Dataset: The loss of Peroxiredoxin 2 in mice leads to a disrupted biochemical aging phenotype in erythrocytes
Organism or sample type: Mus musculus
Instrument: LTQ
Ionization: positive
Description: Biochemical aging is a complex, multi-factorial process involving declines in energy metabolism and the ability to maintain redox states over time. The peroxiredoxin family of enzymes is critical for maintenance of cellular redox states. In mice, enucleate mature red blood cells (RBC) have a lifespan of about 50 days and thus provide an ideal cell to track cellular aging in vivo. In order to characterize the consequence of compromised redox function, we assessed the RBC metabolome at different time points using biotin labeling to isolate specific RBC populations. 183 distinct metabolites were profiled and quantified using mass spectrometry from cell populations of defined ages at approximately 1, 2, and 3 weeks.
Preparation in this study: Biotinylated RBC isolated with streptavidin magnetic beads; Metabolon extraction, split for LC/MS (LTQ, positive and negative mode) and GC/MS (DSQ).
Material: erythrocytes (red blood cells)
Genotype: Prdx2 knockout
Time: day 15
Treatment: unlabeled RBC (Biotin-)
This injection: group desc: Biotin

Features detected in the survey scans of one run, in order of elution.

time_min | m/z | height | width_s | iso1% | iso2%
2.89 | 278.0 | 1.0e4 | 9 | - | -
2.89 | 194.1 | 3.8e4 | 5 | - | -
2.90 | 410.7 | 1.0e4 | 3 | - | -
2.92 | 394.5 | 3.0e4 | 3 | - | -
2.92 | 161.0 | 2.2e4 | 11 | - | -
2.92 | 332.1 | 2.2e4 | 2 | 26 | -
2.92 | 274.0 | 1.0e4 | 24 | - | -
2.92 | 364.8 | 4.9e4 | 2 | 24 | -
2.92 | 347.1 | 2.6e4 | 2 | - | -
2.92 | 348.1 | 1.9e4 | 2 | 26 | -
2.93 | 415.2 | 1.0e4 | 2 | - | -
2.94 | 377.0 | 3.1e4 | 3 | - | -
2.94 | 637.8 | 1.6e4 | 3 | - | -
2.94 | 397.1 | 1.5e4 | 13 | - | -
2.94 | 429.4 | 9.1e3 | 2 | - | -
2.95 | 268.1 | 3.1e4 | 3 | - | -
2.95 | 266.0 | 3.0e4 | 3 | - | -
2.95 | 372.3 | 2.1e4 | 2 | 24 | -
2.95 | 385.3 | 1.3e4 | 2 | - | -
2.95 | 587.5 | 1.0e4 | 3 | - | -
2.95 | 319.2 | 1.0e4 | 2 | - | -
2.95 | 345.0 | 9.6e3 | 3 | - | -
2.96 | 260.2 | 3.8e4 | 2 | - | -
2.96 | 127.2 | 2.1e4 | 24 | - | -
2.96 | 305.8 | 2.1e4 | 2 | - | -
2.96 | 638.9 | 2.1e4 | 3 | - | -
2.96 | 639.9 | 1.9e4 | 3 | - | -
2.96 | 277.1 | 1.5e4 | 3 | - | -
2.96 | 374.9 | 1.4e4 | 3 | - | -
2.96 | 144.1 | 1.4e4 | 26 | - | -
2.96 | 267.2 | 1.3e4 | 3 | - | -
2.96 | 349.4 | 1.1e4 | 2 | - | -
2.96 | 589.9 | 1.0e4 | 3 | - | -
2.96 | 427.0 | 9.8e3 | 2 | - | -
2.96 | 355.9 | 9.3e3 | 3 | - | -
2.96 | 361.7 | 9.3e3 | 3 | - | -
2.97 | 261.1 | 1.3e4 | 2 | - | -
2.97 | 377.9 | 9.6e3 | 1 | - | -
2.97 | 216.2 | 4.7e4 | 2 | - | -
2.97 | 215.1 | 2.6e4 | 12 | - | -
2.97 | 131.1 | 2.1e4 | 14 | - | -
2.97 | 387.9 | 1.2e4 | 4 | 37 | -
2.98 | 411.5 | 2.4e4 | 25 | - | -
2.98 | 232.1 | 2.2e4 | 13 | - | -
2.98 | 256.1 | 1.7e4 | 12 | - | -
2.99 | 219.1 | 2.8e4 | 2 | - | -
2.99 | 162.1 | 2.5e4 | 25 | - | -
2.99 | 142.1 | 4.9e4 | 2 | - | -
2.99 | 206.1 | 2.8e4 | 18 | - | -
2.99 | 213.0 | 2.5e4 | 3 | - | -
2.99 | 143.1 | 2.3e4 | 13 | - | -
3.00 | 451.3 | 1.1e4 | 2 | 46 | -
3.00 | 294.0 | 1.0e4 | 7 | - | -
3.01 | 280.1 | 1.8e4 | 4 | - | -
3.01 | 460.2 | 1.6e4 | 2 | 37 | -
3.01 | 499.0 | 1.1e4 | 5 | 22 | -
3.02 | 121.1 | 4.0e4 | 12 | - | -
3.02 | 190.1 | 2.8e4 | 12 | - | -
3.02 | 243.2 | 1.2e4 | 9 | - | -
3.02 | 320.1 | 9.2e3 | 2 | - | -
3.02 | 101.2 | 1.4e4 | 25 | - | -
3.02 | 113.2 | 1.0e4 | 11 | - | -
3.05 | 195.1 | 6.7e4 | 35 | - | -
3.05 | 347.2 | 1.2e4 | 4 | - | -
3.08 | 394.4 | 2.4e4 | 6 | - | -
3.08 | 259.1 | 1.2e4 | 13 | - | -
3.09 | 410.3 | 1.2e4 | 7 | - | -
3.10 | 104.2 | 2.0e4 | 35 | - | -
3.10 | 416.2 | 1.7e4 | 2 | - | -
3.10 | 132.1 | 1.5e4 | 13 | - | -
3.10 | 515.2 | 2.5e4 | 2 | 35 | 7
3.11 | 207.1 | 4.3e4 | 3 | - | -
3.12 | 340.1 | 1.2e4 | 3 | 28 | -
3.12 | 419.1 | 9.8e3 | 6 | - | -
3.13 | 227.0 | 1.9e4 | 3 | - | -
3.14 | 504.2 | 1.2e4 | 2 | - | -
3.15 | 226.1 | 1.0e4 | 24 | - | -
3.16 | 462.0 | 1.3e4 | 2 | - | -
3.16 | 345.1 | 1.2e4 | 3 | - | -
3.17 | 325.3 | 3.1e4 | 8 | 25 | -
3.17 | 327.1 | 1.7e4 | 2 | - | -
3.17 | 350.8 | 1.0e4 | 2 | - | -
3.17 | 355.4 | 9.5e3 | 2 | - | -
3.18 | 348.1 | 5.4e4 | 2 | 14 | 7
3.18 | 304.1 | 1.7e4 | 4 | - | -
3.18 | 470.7 | 1.7e4 | 2 | 16 | -
3.18 | 319.1 | 1.6e4 | 2 | - | -
3.18 | 317.1 | 1.3e4 | 2 | - | -
3.18 | 345.9 | 1.1e4 | 6 | 31 | -
3.18 | 262.1 | 2.4e4 | 5 | - | -
3.18 | 242.1 | 1.8e4 | 2 | - | -
3.18 | 318.0 | 1.3e4 | 3 | - | -
3.18 | 333.0 | 1.2e4 | 2 | - | -
3.18 | 420.3 | 1.2e4 | 2 | - | -
3.18 | 346.1 | 1.1e4 | 3 | - | -
3.19 | 248.1 | 2.4e4 | 7 | - | -
3.19 | 275.3 | 1.9e4 | 4 | - | -
3.20 | 352.2 | 2.5e4 | 3 | 33 | -
3.20 | 703.4 | 2.9e4 | 4 | 34 | -
3.20 | 412.0 | 1.3e4 | 10 | - | -
3.21 | 172.2 | 4.8e4 | 11 | - | -
3.21 | 606.5 | 2.7e4 | 2 | - | -
3.21 | 189.0 | 2.0e4 | 21 | - | -
3.21 | 320.1 | 1.1e4 | 3 | - | -
3.21 | 344.8 | 1.1e4 | 6 | - | -
3.22 | 520.2 | 6.4e4 | 2 | 23 | -
3.22 | 460.2 | 1.5e4 | 3 | 21 | -
3.22 | 410.0 | 1.4e4 | 4 | - | -
3.22 | 343.3 | 9.3e3 | 3 | - | -
3.23 | 274.0 | 1.1e4 | 5 | - | -
3.24 | 226.1 | 2.2e4 | 4 | - | -
3.24 | 243.0 | 1.4e4 | 3 | - | -
3.25 | 441.3 | 1.4e4 | 3 | - | -
3.25 | 548.2 | 1.4e4 | 1 | 19 | -
3.25 | 329.9 | 3.1e4 | 21 | - | -
3.25 | 295.2 | 1.4e4 | 6 | - | -
3.25 | 349.1 | 9.5e3 | 3 | - | -
3.25 | 378.2 | 9.2e3 | 2 | - | -
3.26 | 361.1 | 3.4e4 | 2 | 31 | -
3.26 | 296.0 | 1.7e4 | 3 | - | -
3.27 | 517.1 | 1.3e4 | 2 | 37 | 22
3.27 | 154.2 | 9.5e3 | 21 | - | -
3.28 | 410.6 | 1.1e4 | 4 | - | -
3.28 | 121.1 | 3.0e4 | 12 | - | -
3.29 | 231.0 | 1.8e4 | 21 | - | -
3.30 | 207.0 | 2.3e4 | 21 | - | -
3.30 | 119.1 | 1.6e4 | 22 | - | -
3.30 | 272.1 | 1.5e4 | 8 | - | -
3.30 | 326.4 | 1.0e4 | 3 | - | -
3.30 | 394.4 | 4.0e4 | 9 | - | -
3.30 | 132.2 | 1.6e4 | 21 | - | -
3.31 | 713.0 | 2.4e4 | 3 | 31 | -
3.33 | 564.2 | 5.8e4 | 2 | 30 | 5
3.33 | 155.1 | 2.2e4 | 35 | - | -
3.33 | 256.1 | 1.8e4 | 13 | - | -
3.34 | 578.3 | 6.7e4 | 2 | 27 | 6
3.34 | 411.1 | 2.1e4 | 10 | - | -
3.34 | 583.5 | 1.1e4 | 3 | - | -
3.35 | 129.1 | 3.8e4 | 22 | - | -
3.35 | 125.2 | 1.2e4 | 86 | - | -
3.35 | 253.1 | 9.7e3 | 12 | - | -
3.35 | 444.1 | 8.9e3 | 4 | - | -
3.36 | 208.1 | 3.3e4 | 13 | - | -
3.36 | 216.1 | 2.1e4 | 18 | - | -
3.37 | 174.1 | 3.9e4 | 21 | - | -
3.39 | 278.2 | 2.0e4 | 12 | - | -
3.39 | 388.1 | 1.1e4 | 1 | - | -
3.40 | 210.0 | 4.3e4 | 22 | - | -
3.40 | 211.0 | 3.3e4 | 3 | - | -
3.40 | 209.0 | 2.8e4 | 21 | - | -
3.40 | 301.0 | 2.3e4 | 2 | - | -
3.40 | 341.1 | 9.6e3 | 3 | - | -
3.41 | 445.2 | 4.1e4 | 2 | 29 | -
3.42 | 149.0 | 6.1e4 | 35 | - | -
3.42 | 192.1 | 5.5e4 | 3 | - | -
3.42 | 608.3 | 4.1e4 | 2 | 41 | -
3.42 | 411.1 | 2.1e4 | 4 | - | -
3.42 | 193.1 | 1.6e4 | 21 | - | -
3.43 | 146.1 | 6.2e4 | 2 | - | -
3.43 | 622.3 | 4.2e4 | 2 | 29 | 11
3.43 | 320.2 | 1.6e4 | 2 | - | -
3.43 | 323.3 | 1.4e4 | 18 | - | -
3.43 | 122.2 | 1.1e4 | 9 | - | -
3.43 | 321.3 | 9.9e3 | 3 | - | -
3.44 | 392.0 | 1.1e4 | 13 | - | -
3.45 | 176.0 | 4.5e4 | 8 | - | -
3.45 | 167.0 | 4.5e4 | 48 | - | -
3.45 | 157.1 | 2.8e4 | 21 | - | -
3.45 | 257.1 | 1.2e4 | 9 | - | -
3.46 | 177.0 | 2.8e4 | 21 | - | -
3.46 | 158.1 | 2.3e4 | 8 | - | -
3.47 | 260.0 | 1.3e4 | 9 | - | -
3.47 | 128.2 | 2.0e4 | 6 | - | -
3.47 | 273.1 | 1.1e4 | 7 | - | -
3.48 | 161.0 | 2.7e4 | 35 | - | -
3.48 | 159.1 | 2.4e4 | 21 | - | -
3.48 | 250.1 | 1.2e4 | 13 | - | -
3.49 | 411.7 | 2.1e4 | 10 | - | -
3.50 | 464.0 | 3.5e4 | 2 | - | -
3.50 | 141.2 | 1.9e4 | 8 | - | -
3.50 | 646.3 | 1.5e4 | 2 | - | -
3.50 | 252.1 | 1.2e4 | 8 | - | -
3.50 | 247.1 | 1.1e4 | 21 | - | -
3.50 | 453.4 | 1.1e4 | 2 | - | -
3.50 | 267.1 | 1.1e4 | 17 | - | -
3.50 | 175.0 | 3.9e4 | 47 | - | -
3.50 | 335.1 | 3.0e4 | 2 | - | -
3.50 | 653.3 | 1.0e4 | 1 | 38 | -
3.50 | 441.3 | 9.9e3 | 4 | - | -
3.51 | 342.2 | 3.7e4 | 2 | - | -
3.51 | 666.3 | 2.5e4 | 2 | 25 | -
3.51 | 258.1 | 1.4e4 | 10 | - | -
3.51 | 370.2 | 1.1e4 | 2 | - | -
3.51 | 390.4 | 1.0e4 | 2 | - | -
3.52 | 389.2 | 2.1e4 | 2 | - | -
3.52 | 120.1 | 9.3e3 | 21 | - | -
3.52 | 288.0 | 9.0e3 | 19 | - | -
3.53 | 297.9 | 3.8e4 | 1 | - | -
3.53 | 311.0 | 2.1e4 | 5 | - | -
3.53 | 294.0 | 2.0e4 | 2 | - | -
3.53 | 332.5 | 1.5e4 | 3 | - | -
3.53 | 266.0 | 1.3e4 | 12 | - | -
3.53 | 291.1 | 1.2e4 | 13 | - | -
3.53 | 277.3 | 1.2e4 | 3 | - | -
3.53 | 420.1 | 1.1e4 | 3 | - | -
3.53 | 408.5 | 1.0e4 | 5 | - | -
3.54 | 299.1 | 3.6e4 | 2 | - | -
3.54 | 281.1 | 1.8e4 | 2 | - | -
3.54 | 287.1 | 1.5e4 | 2 | - | -
3.54 | 336.3 | 1.5e4 | 5 | - | -
3.54 | 429.2 | 1.4e4 | 2 | - | -
3.54 | 338.4 | 1.3e4 | 5 | - | -
3.55 | 241.0 | 5.6e4 | 3 | - | -
3.55 | 382.0 | 5.0e4 | 3 | - | -
3.55 | 598.1 | 3.9e4 | 2 | - | -
3.55 | 448.9 | 3.6e4 | 2 | - | -
3.55 | 599.1 | 3.3e4 | 2 | - | -
3.55 | 337.0 | 1.6e4 | 3 | - | -
3.55 | 340.2 | 1.4e4 | 4 | - | -
3.55 | 321.3 | 1.3e4 | 3 | - | -
3.55 | 357.8 | 1.0e4 | 2 | - | -
3.55 | 584.1 | 9.4e3 | 2 | - | -
3.55 | 359.5 | 6.8e4 | 3 | - | -
3.55 | 424.2 | 6.7e4 | 2 | - | -
3.55 | 425.2 | 6.2e4 | 2 | - | -
3.55 | 596.0 | 5.9e4 | 2 | - | -
3.55 | 447.9 | 5.7e4 | 2 | - | -
3.55 | 179.1 | 5.6e4 | 5 | - | -
3.55 | 597.0 | 5.2e4 | 2 | - | -
3.55 | 426.2 | 5.2e4 | 2 | - | -
3.55 | 427.2 | 4.6e4 | 3 | - | -
3.55 | 415.1 | 4.1e4 | 2 | - | -
3.55 | 605.9 | 3.1e4 | 2 | - | -
3.55 | 603.9 | 2.9e4 | 2 | - | -
3.55 | 413.0 | 2.7e4 | 4 | - | -
3.55 | 602.9 | 2.5e4 | 2 | - | -
3.55 | 416.1 | 2.2e4 | 3 | - | -
3.55 | 600.0 | 2.2e4 | 2 | 39 | -
3.55 | 307.5 | 2.2e4 | 3 | - | -
3.55 | 407.4 | 1.7e4 | 3 | - | -
3.55 | 450.6 | 1.6e4 | 4 | 44 | -
3.55 | 431.8 | 1.5e4 | 3 | - | -
3.55 | 452.0 | 1.4e4 | 4 | - | -
3.55 | 308.9 | 1.4e4 | 5 | - | -
3.55 | 339.3 | 1.1e4 | 8 | - | -
3.55 | 437.0 | 9.3e3 | 3 | - | -
3.55 | 432.9 | 9.1e3 | 5 | - | -
3.56 | 445.0 | 6.4e4 | 3 | - | -
3.56 | 610.7 | 6.1e4 | 3 | 63 | 28
3.56 | 593.9 | 5.1e4 | 2 | - | -
3.56 | 578.4 | 5.0e4 | 2 | - | -
3.56 | 376.0 | 4.6e4 | 3 | - | -
3.56 | 219.1 | 4.3e4 | 5 | - | -
3.56 | 360.1 | 4.1e4 | 3 | - | -
3.56 | 465.0 | 3.2e4 | 2 | 31 | -
3.56 | 428.2 | 3.2e4 | 4 | - | -
3.56 | 449.7 | 2.3e4 | 4 | - | -
3.56 | 399.1 | 2.1e4 | 2 | 41 | -
3.56 | 422.2 | 2.0e4 | 2 | - | -
3.56 | 616.0 | 2.0e4 | 1 | 39 | -
3.56 | 430.8 | 2.0e4 | 2 | - | -
3.56 | 759.8 | 2.0e4 | 2 | 28 | -
3.56 | 460.6 | 1.6e4 | 2 | - | -
3.56 | 466.9 | 1.3e4 | 2 | 32 | -
3.56 | 456.7 | 1.2e4 | 3 | - | -
3.56 | 452.8 | 1.0e4 | 2 | - | -
3.56 | 456.0 | 9.5e3 | 2 | - | -
3.57 | 602.1 | 2.1e4 | 4 | - | -
3.57 | 309.9 | 2.0e4 | 4 | - | -
3.57 | 398.4 | 1.6e4 | 3 | - | -
3.57 | 413.3 | 1.3e4 | 7 | - | -
3.57 | 443.8 | 1.3e4 | 3 | - | -
3.57 | 282.0 | 1.2e4 | 8 | - | -
3.57 | 518.0 | 1.1e4 | 3 | - | -
3.57 | 609.0 | 1.1e4 | 2 | - | -
3.57 | 349.2 | 9.8e3 | 2 | - | -
3.57 | 421.1 | 9.4e3 | 2 | - | -
3.57 | 134.2 | 5.1e4 | 4 | - | -
3.57 | 311.8 | 3.2e4 | 4 | - | -
3.57 | 137.2 | 2.4e4 | 7 | - | -
3.57 | 306.6 | 1.7e4 | 4 | - | -
3.57 | 293.2 | 1.7e4 | 3 | - | -
3.57 | 332.1 | 1.7e4 | 2 | - | -
3.57 | 381.4 | 1.5e4 | 3 | - | -
3.57 | 292.1 | 1.4e4 | 4 | - | -
3.57 | 406.3 | 1.1e4 | 4 | - | -
3.57 | 486.3 | 9.6e3 | 2 | - | -
3.58 | 357.3 | 4.5e4 | 2 | 18 | -
3.58 | 297.0 | 2.3e4 | 4 | - | -
3.58 | 696.4 | 2.3e4 | 2 | 45 | -
3.58 | 364.9 | 2.2e4 | 3 | - | -
3.58 | 289.1 | 2.2e4 | 5 | - | -
3.58 | 295.2 | 2.0e4 | 12 | - | -
3.58 | 313.9 | 1.8e4 | 4 | - | -
3.58 | 265.1 | 1.5e4 | 5 | - | -
3.58 | 319.9 | 1.1e4 | 2 | - | -
3.59 | 464.0 | 5.5e4 | 4 | - | -
3.59 | 364.2 | 4.6e4 | 2 | - | -
3.59 | 441.2 | 1.4e4 | 3 | - | -
3.61 | 411.5 | 2.6e4 | 7 | - | -
3.61 | 327.2 | 2.5e4 | 3 | - | -
3.62 | 343.2 | 2.0e4 | 3 | - | -
3.62 | 305.1 | 1.1e4 | 5 | - | -
3.62 | 100.1 | 4.3e4 | 39 | - | -
3.62 | 296.0 | 1.6e4 | 4 | - | -
3.62 | 119.1 | 1.5e4 | 38 | - | -
3.62 | 334.0 | 9.2e3 | 4 | - | -
3.63 | 233.3 | 2.9e4 | 13 | - | -
3.64 | 680.0 | 4.9e4 | 2 | 45 | 5
3.64 | 189.1 | 3.3e4 | 4 | - | -
3.64 | 191.1 | 2.5e4 | 5 | - | -
3.64 | 329.2 | 1.8e4 | 15 | - | -
3.64 | 379.3 | 5.5e4 | 2 | 19 | -
3.64 | 225.1 | 1.8e4 | 39 | - | -
3.64 | 410.8 | 1.3e4 | 5 | - | -
3.64 | 378.1 | 1.1e4 | 4 | - | -
3.64 | 371.0 | 1.0e4 | 3 | - | -
3.64 | 740.4 | 1.0e4 | 2 | 50 | -
3.65 | 463.9 | 4.6e4 | 3 | 27 | -
3.66 | 386.2 | 5.0e4 | 2 | 31 | -
3.66 | 170.1 | 2.7e4 | 37 | - | -
3.66 | 250.0 | 1.2e4 | 8 | - | -
3.66 | 154.2 | 1.1e4 | 18 | - | -
3.67 | 412.6 | 9.8e3 | 9 | - | -
3.69 | 360.1 | 1.8e4 | 2 | 32 | -
3.71 | 401.3 | 5.5e4 | 2 | - | -
3.71 | 394.5 | 3.7e4 | 11 | - | -
3.71 | 319.0 | 3.5e4 | 2 | 33 | -
3.71 | 176.0 | 3.3e4 | 24 | - | -
3.71 | 403.5 | 1.0e4 | 3 | - | -
3.72 | 408.2 | 5.4e4 | 2 | - | -
3.72 | 162.1 | 2.1e4 | 23 | - | -
3.72 | 159.1 | 2.5e4 | 37 | - | -
3.72 | 408.9 | 2.2e4 | 3 | - | -
3.72 | 145.1 | 1.8e4 | 17 | - | -
3.73 | 103.2 | 3.6e4 | 71 | - | -
3.74 | 284.1 | 1.4e4 | 2 | - | -
3.74 | 287.1 | 1.2e4 | 12 | - | -
3.74 | 252.1 | 9.7e3 | 15 | - | -
3.74 | 121.1 | 2.4e4 | 32 | - | -
3.75 | 143.1 | 2.6e4 | 10 | - | -
3.75 | 388.0 | 9.8e3 | 9 | - | -
3.77 | 423.3 | 6.0e4 | 2 | 10 | -
3.77 | 321.2 | 3.9e4 | 2 | - | -
3.77 | 430.3 | 5.8e4 | 2 | 22 | -
3.77 | 315.1 | 1.5e4 | 5 | - | -
3.77 | 421.5 | 1.3e4 | 3 | - | -
3.77 | 427.0 | 1.1e4 | 3 | - | -
3.77 | 312.1 | 9.5e3 | 7 | - | -
3.77 | 414.3 | 9.5e3 | 3 | - | -
3.77 | 432.7 | 9.3e3 | 3 | - | -
3.79 | 462.1 | 1.4e4 | 2 | - | -
3.79 | 101.2 | 6.5e4 | 3 | - | -
3.79 | 163.1 | 4.2e4 | 9 | - | -
3.79 | 132.2 | 2.3e4 | 21 | - | -
3.79 | 118.2 | 2.2e4 | 36 | - | -
3.79 | 120.1 | 9.6e3 | 27 | - | -
3.80 | 413.1 | 1.2e4 | 2 | - | -
3.80 | 453.9 | 9.8e3 | 10 | - | -
3.80 | 379.0 | 9.7e3 | 4 | - | -
3.80 | 361.1 | 8.9e3 | 2 | - | -
3.81 | 148.3 | 2.9e4 | 61 | - | -
3.81 | 378.0 | 1.7e4 | 2 | 41 | -
3.81 | 410.9 | 1.6e4 | 6 | - | -
3.81 | 377.1 | 1.5e4 | 3 | - | -
3.81 | 376.0 | 1.1e4 | 3 | - | -
3.81 | 266.1 | 9.7e3 | 26 | - | -
3.82 | 319.1 | 3.4e4 | 3 | 35 | -
3.82 | 259.1 | 2.8e4 | 3 | - | -
3.82 | 410.3 | 1.2e4 | 3 | - | -
3.82 | 445.2 | 4.3e4 | 3 | 17 | -
3.82 | 443.7 | 1.4e4 | 3 | - | -
3.83 | 452.4 | 5.6e4 | 2 | 24 | -
3.83 | 454.9 | 1.0e4 | 3 | - | -
3.84 | 305.0 | 9.3e3 | 9 | - | -
3.85 | 411.4 | 2.1e4 | 7 | - | -
3.85 | 881.1 | 1.9e4 | 2 | 70 | -
3.85 | 718.9 | 1.5e4 | 3 | - | -
3.85 | 876.9 | 1.0e4 | 3 | - | -
3.86 | 193.1 | 2.0e4 | 54 | - | -
3.86 | 886.1 | 1.9e4 | 2 | 68 | 26
3.86 | 243.1 | 1.6e4 | 10 | - | -
3.86 | 873.6 | 1.6e4 | 3 | - | -
3.87 | 458.7 | 1.3e4 | 3 | - | -
3.87 | 882.6 | 1.1e4 | 3 | - | -
3.87 | 469.9 | 9.5e3 | 3 | - | -
3.87 | 467.3 | 3.9e4 | 2 | - | -
3.88 | 474.1 | 3.8e4 | 3 | - | -
3.88 | 476.7 | 9.8e3 | 2 | - | -
3.89 | 318.8 | 2.4e4 | 3 | - | -
3.89 | 272.1 | 1.5e4 | 38 | - | -
3.89 | 336.3 | 1.1e4 | 9 | - | -
3.90 | 319.2 | 1.4e4 | 3 | - | -
3.90 | 335.2 | 1.1e4 | 5 | - | -
3.91 | 410.2 | 1.1e4 | 4 | - | -
3.92 | 489.3 | 4.7e4 | 2 | - | -
3.92 | 211.1 | 3.9e4 | 3 | - | -
3.92 | 242.1 | 3.3e4 | 3 | - | -
3.92 | 207.0 | 3.1e4 | 28 | - | -
3.92 | 306.0 | 1.4e4 | 5 | - | -
